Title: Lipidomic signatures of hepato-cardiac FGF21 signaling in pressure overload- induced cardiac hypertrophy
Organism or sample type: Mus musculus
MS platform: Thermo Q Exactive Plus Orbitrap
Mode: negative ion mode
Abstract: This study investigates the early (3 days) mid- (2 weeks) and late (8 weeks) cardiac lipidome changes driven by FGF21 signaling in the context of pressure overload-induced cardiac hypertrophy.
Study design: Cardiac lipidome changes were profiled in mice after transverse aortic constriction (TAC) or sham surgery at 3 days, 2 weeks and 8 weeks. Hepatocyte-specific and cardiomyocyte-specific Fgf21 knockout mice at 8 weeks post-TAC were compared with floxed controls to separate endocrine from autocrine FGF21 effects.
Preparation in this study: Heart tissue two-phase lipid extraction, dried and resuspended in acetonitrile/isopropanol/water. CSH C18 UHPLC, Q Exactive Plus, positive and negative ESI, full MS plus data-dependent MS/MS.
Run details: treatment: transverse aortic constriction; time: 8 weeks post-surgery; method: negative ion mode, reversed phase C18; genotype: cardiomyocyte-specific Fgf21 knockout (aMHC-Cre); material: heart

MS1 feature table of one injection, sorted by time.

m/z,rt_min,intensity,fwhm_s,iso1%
268.9857,14.00,6.6e4,157,-
970.6673,14.02,2.2e5,4,-
746.6068,14.02,6.3e4,8,-
601.0310,14.02,6.0e4,31,-
800.6183,14.03,1.8e5,9,50
199.8502,14.05,3.0e5,7,-
304.8661,14.05,6.8e4,53,-
1052.7705,14.06,4.3e5,6,60
914.6872,14.06,4.0e5,8,48
850.6343,14.06,3.0e5,4,58
714.6087,14.06,9.4e4,3,-
381.0199,14.06,6.0e4,16,-
807.6011,14.07,2.5e5,4,-
862.7119,14.07,2.3e5,6,-
857.6766,14.07,6.6e4,14,-
1057.7494,14.09,2.2e5,5,69
629.0252,14.09,7.4e4,36,-
234.9292,14.10,1.2e5,42,-
1084.7735,14.10,6.9e4,6,-
199.8502,14.11,2.7e5,6,-
221.0242,14.11,6.5e4,47,-
367.0039,14.12,6.0e4,33,-
244.9035,14.12,6.0e4,7,-
180.9724,14.12,6.0e4,23,-
984.7441,14.14,1.7e5,5,72
826.6347,14.14,1.6e5,5,60
890.6983,14.14,1.0e5,5,-
219.8780,14.17,1.9e5,90,-
210.8479,14.17,1.8e5,9,-
245.0041,14.17,7.1e4,17,-
236.9300,14.19,2.0e5,82,-
206.9879,14.19,6.4e4,70,-
240.8251,14.20,3.2e5,55,-
332.8560,14.20,1.3e5,54,-
668.6208,14.20,1.3e5,4,-
902.6872,14.20,6.5e4,11,-
243.8241,14.21,3.7e5,55,-
336.8563,14.21,2.8e5,54,-
245.8243,14.21,2.2e5,55,-
1028.8642,14.21,1.2e5,16,74
1125.8493,14.21,1.2e5,4,70
176.8865,14.21,9.4e4,89,-
158.8919,14.22,3.4e5,83,-
333.8567,14.22,1.8e5,56,-
180.8894,14.23,7.6e4,101,-
453.0185,14.23,6.2e4,82,-
178.8873,14.25,1.5e5,69,-
729.6370,14.25,1.2e5,3,-
707.6400,14.25,1.1e5,10,-
784.6233,14.25,8.8e4,6,-
712.6471,14.26,2.8e5,7,39
794.5983,14.27,3.5e5,3,70
670.5922,14.27,3.3e5,3,43
463.0226,14.27,6.0e4,42,-
267.0064,14.29,7.8e4,33,-
607.0408,14.29,7.4e4,6,-
389.0061,14.29,7.4e4,158,-
573.0375,14.29,6.2e4,31,-
177.8879,14.29,6.2e4,81,-
623.0542,14.29,6.0e4,29,-
637.5897,14.30,3.7e5,5,34
729.6162,14.30,3.7e5,5,37
176.8582,14.30,3.3e5,5,-
1011.8728,14.30,2.6e5,6,76
1036.7746,14.30,2.2e5,7,61
218.8751,14.30,2.0e5,6,-
1310.1218,14.30,1.9e5,5,99
176.0706,14.30,1.2e5,6,-
219.8323,14.30,1.1e5,7,-
247.8988,14.30,1.1e5,10,-
159.0552,14.30,1.1e5,6,-
197.9056,14.30,1.1e5,18,-
874.6918,14.30,1.0e5,10,-
224.8706,14.30,9.5e4,9,-
371.0152,14.30,9.3e4,45,-
365.0247,14.30,8.9e4,15,-
487.0208,14.30,8.9e4,46,-
615.0466,14.30,8.3e4,43,-
335.0141,14.30,8.3e4,17,-
848.6759,14.30,8.1e4,8,-
579.0280,14.30,7.7e4,138,-
653.0449,14.30,7.5e4,10,-
230.9878,14.30,7.4e4,26,-
591.0480,14.30,7.3e4,8,-
353.2163,14.30,7.2e4,33,-
655.0412,14.30,7.0e4,22,-
266.1515,14.30,6.3e4,15,-
353.0048,14.30,6.2e4,28,-
248.9955,14.30,6.1e4,66,-
209.9484,14.30,6.1e4,18,-
635.0539,14.30,6.0e4,10,-
199.8502,14.33,4.3e5,25,-
195.8543,14.33,4.1e5,6,-
161.9124,14.33,3.9e5,6,-
173.8813,14.33,3.4e5,6,-
706.6364,14.33,3.0e5,5,-
201.8582,14.33,2.8e5,19,-
168.8351,14.33,2.7e5,6,-
746.6157,14.33,2.6e5,6,-
165.8362,14.33,2.6e5,5,-
163.8391,14.33,2.4e5,6,-
249.8918,14.33,2.4e5,8,-
153.8673,14.33,2.2e5,7,-
172.8291,14.33,2.1e5,6,-
195.8100,14.33,2.0e5,22,-
581.5270,14.33,1.8e5,5,-
279.1716,14.33,1.7e5,7,-
199.8483,14.33,1.7e5,6,-
155.8644,14.33,1.7e5,5,-
1035.7648,14.33,1.6e5,7,-
713.6213,14.33,1.5e5,6,-
473.2832,14.33,1.5e5,7,-
218.8774,14.33,1.5e5,43,-
220.8725,14.33,1.4e5,8,-
410.1626,14.33,1.3e5,7,-
212.9102,14.33,9.8e4,34,-
451.0394,14.33,9.3e4,17,-
236.8414,14.33,9.3e4,5,-
247.1086,14.33,9.2e4,8,-
396.1472,14.33,9.1e4,11,-
321.0182,14.33,8.8e4,17,-
419.0330,14.33,8.4e4,253,-
222.8737,14.33,8.3e4,11,-
533.0427,14.33,8.1e4,32,-
152.9101,14.33,8.1e4,10,-
201.8471,14.33,8.0e4,7,-
207.1132,14.33,7.1e4,18,-
336.9934,14.33,7.0e4,18,-
423.0083,14.33,7.0e4,87,-
671.4671,14.33,6.4e4,41,-
527.0153,14.33,6.2e4,25,-
850.5617,14.33,6.2e4,20,-
1054.7861,14.36,2.4e5,6,-
421.0121,14.36,7.0e4,73,-
399.0104,14.36,6.2e4,23,-
332.9985,14.36,6.2e4,25,-
381.2327,14.36,6.0e4,12,-
202.8565,14.38,6.5e4,36,-
319.0024,14.38,6.5e4,72,-
212.9973,14.40,8.5e4,15,-
184.0969,14.40,7.0e4,61,-
258.9009,14.42,1.6e5,39,-
230.9882,14.42,7.1e4,17,-
890.6869,14.43,1.0e5,9,57
887.7239,14.44,1.2e5,6,56
779.5994,14.46,3.7e5,6,53
245.0042,14.46,6.1e4,41,-
916.7029,14.47,1.2e5,8,63
1004.7705,14.47,9.6e4,3,-
176.9970,14.47,8.1e4,177,-
161.8928,14.49,3.8e5,86,-
203.9402,14.49,3.1e5,85,-
417.0173,14.49,7.2e4,43,-
192.8895,14.50,2.5e5,88,-
334.8556,14.50,2.2e5,53,-
353.0247,14.50,9.0e4,49,-
171.0189,14.50,7.2e4,148,-
248.8257,14.51,2.2e5,56,-
176.8584,14.51,1.9e5,12,-
247.8238,14.51,7.3e4,46,-
230.9312,14.53,1.1e5,76,-
229.0090,14.53,8.8e4,221,-
196.9835,14.53,6.1e4,41,-
684.6073,14.54,3.2e5,4,49
828.6497,14.54,1.7e5,4,65
200.9392,14.55,3.2e5,22,-
1012.7752,14.55,2.2e5,6,62
629.0254,14.55,7.4e4,31,-
235.9306,14.57,7.0e4,85,-
320.9981,14.57,6.0e4,12,-
206.9417,14.58,3.2e5,84,-
157.8841,14.58,1.9e5,48,-
335.8567,14.58,1.3e5,55,-
1038.7909,14.58,9.7e4,4,54
189.8880,14.59,2.3e5,84,-
220.8769,14.59,1.8e5,87,-
1493.9505,14.60,1.9e5,5,74
746.6146,14.60,1.1e5,13,-
595.0228,14.60,6.4e4,45,-
176.8582,14.61,2.2e5,5,-
283.0013,14.63,9.3e4,73,-
238.9321,14.66,6.8e4,28,-
771.4806,14.66,6.0e4,5,-
252.9905,14.66,6.0e4,43,-
275.1406,14.70,6.9e4,20,-
192.8554,14.72,4.3e5,5,-
205.8770,14.72,4.1e5,6,-
201.8791,14.72,4.0e5,6,-
219.8748,14.72,3.9e5,5,-
197.8514,14.72,3.5e5,5,-
199.8502,14.72,3.3e5,5,-
214.8508,14.72,3.2e5,11,-
170.8321,14.72,3.2e5,5,-
180.8551,14.72,3.1e5,10,-
209.8799,14.72,2.8e5,5,-
214.8458,14.72,2.8e5,9,-
206.8784,14.72,2.6e5,5,-
195.8543,14.72,2.5e5,5,-
163.8391,14.72,2.4e5,5,-
242.8234,14.72,2.4e5,56,-
